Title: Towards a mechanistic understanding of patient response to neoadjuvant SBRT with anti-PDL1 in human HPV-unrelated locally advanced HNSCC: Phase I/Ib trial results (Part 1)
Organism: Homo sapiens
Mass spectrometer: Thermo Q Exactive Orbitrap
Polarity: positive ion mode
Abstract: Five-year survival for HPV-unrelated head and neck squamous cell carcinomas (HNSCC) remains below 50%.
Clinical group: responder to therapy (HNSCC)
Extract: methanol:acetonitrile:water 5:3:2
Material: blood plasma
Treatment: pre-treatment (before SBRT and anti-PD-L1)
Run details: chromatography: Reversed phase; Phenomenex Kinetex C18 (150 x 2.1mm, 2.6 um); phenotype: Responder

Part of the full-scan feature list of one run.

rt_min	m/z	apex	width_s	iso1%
1.21	102.533	3.3e4	3	-
1.21	172.206	2.2e4	4	-
1.21	82.538	2.3e5	44	-
1.21	145.035	1.5e5	38	-
1.21	70.013	1.1e5	41	-
1.21	126.972	6.3e4	40	-
1.21	73.533	5.9e4	41	-
1.21	109.023	4.8e4	15	-
1.21	97.515	2.6e4	2	-
1.22	123.041	2.3e5	37	-
1.22	139.018	1.5e5	28	-
1.22	171.034	1.3e5	31	-
1.22	172.956	1.3e5	38	-
1.22	582.207	1.3e5	35	-
1.22	508.188	1.3e5	20	-
1.22	434.169	1.0e5	40	33
1.22	209.092	1.0e5	18	-
1.22	156.042	6.8e4	5	-
1.22	173.030	5.8e4	42	-
1.22	84.960	5.4e4	38	-
1.22	233.138	5.3e4	47	-
1.22	104.031	5.2e4	19	-
1.22	241.104	4.3e4	39	-
1.22	208.039	4.1e4	13	-
1.22	180.990	3.8e4	39	-
1.22	510.185	3.0e4	2	-
1.22	190.086	2.9e4	10	-
1.22	109.522	2.8e4	3	-
1.22	153.102	2.8e4	3	-
1.22	176.030	2.8e4	3	-
1.22	129.091	2.4e4	5	-
1.22	152.995	3.6e4	34	-
1.22	228.232	3.4e4	43	-
1.22	447.117	3.0e4	13	-
1.22	176.071	2.8e4	6	-
1.22	212.092	2.5e4	5	-
1.23	520.139	2.5e4	2	-
1.24	199.133	2.9e4	26	-
1.24	253.216	2.7e4	4	-
1.26	67.055	2.0e4	3	-
1.27	214.092	3.6e4	13	-
1.27	205.016	3.6e4	13	-
1.27	188.092	2.6e4	3	-
1.27	272.007	2.6e4	6	-
1.27	197.117	2.4e4	2	-
1.28	103.055	2.3e4	2	-
1.28	91.055	2.2e4	3	-
1.28	126.046	2.1e4	3	-
1.30	150.027	3.1e4	39	-
1.30	301.141	3.1e4	25	-
1.30	482.153	2.7e4	5	-
1.30	108.081	2.1e4	3	-
1.31	122.055	7.1e4	17	-
1.31	150.014	7.1e4	42	-
1.31	221.060	6.3e4	15	-
1.31	110.547	3.8e4	11	-
1.31	411.093	3.1e4	20	-
1.31	148.097	2.6e4	7	-
1.31	152.082	2.5e4	6	-
1.32	119.082	2.9e4	19	-
1.32	135.102	2.8e4	2	-
1.32	88.113	2.6e4	3	-
1.32	374.097	2.5e4	2	-
1.32	157.021	2.4e4	4	-
1.32	141.959	2.3e5	44	-
1.32	230.070	1.1e5	15	-
1.32	189.043	9.4e4	16	-
1.32	131.082	8.5e4	26	-
1.32	100.025	7.6e4	40	-
1.32	91.028	7.5e4	38	-
1.32	133.562	6.6e4	9	-
1.32	103.087	3.6e4	32	-
1.32	76.077	3.5e4	7	-
1.32	129.139	3.1e4	6	-
1.32	113.108	2.8e4	10	-
1.32	173.066	2.7e4	10	-
1.32	154.123	2.4e4	7	-
1.32	97.515	2.4e4	6	-
1.32	176.030	2.3e4	3	-
1.32	135.055	2.2e4	4	-
1.33	102.536	1.3e5	7	-
1.33	102.971	5.8e4	39	-
1.33	113.049	4.2e4	8	-
1.33	83.537	3.8e4	34	-
1.33	100.510	3.2e4	25	-
1.33	207.032	2.9e4	8	-
1.33	195.061	2.5e4	9	-
1.33	125.024	2.2e4	7	-
1.34	207.054	4.6e4	15	-
1.34	125.003	2.3e4	2	-
1.35	159.969	1.7e5	42	-
1.35	120.981	3.6e4	36	-
1.35	193.065	3.1e4	15	-
1.35	99.014	2.8e4	7	-
1.35	197.117	2.5e4	2	-
1.36	186.112	2.7e4	20	-
1.36	154.967	2.5e4	12	-
1.36	667.176	2.5e4	7	-
1.36	131.974	1.6e5	44	-
1.36	297.242	2.9e4	22	-
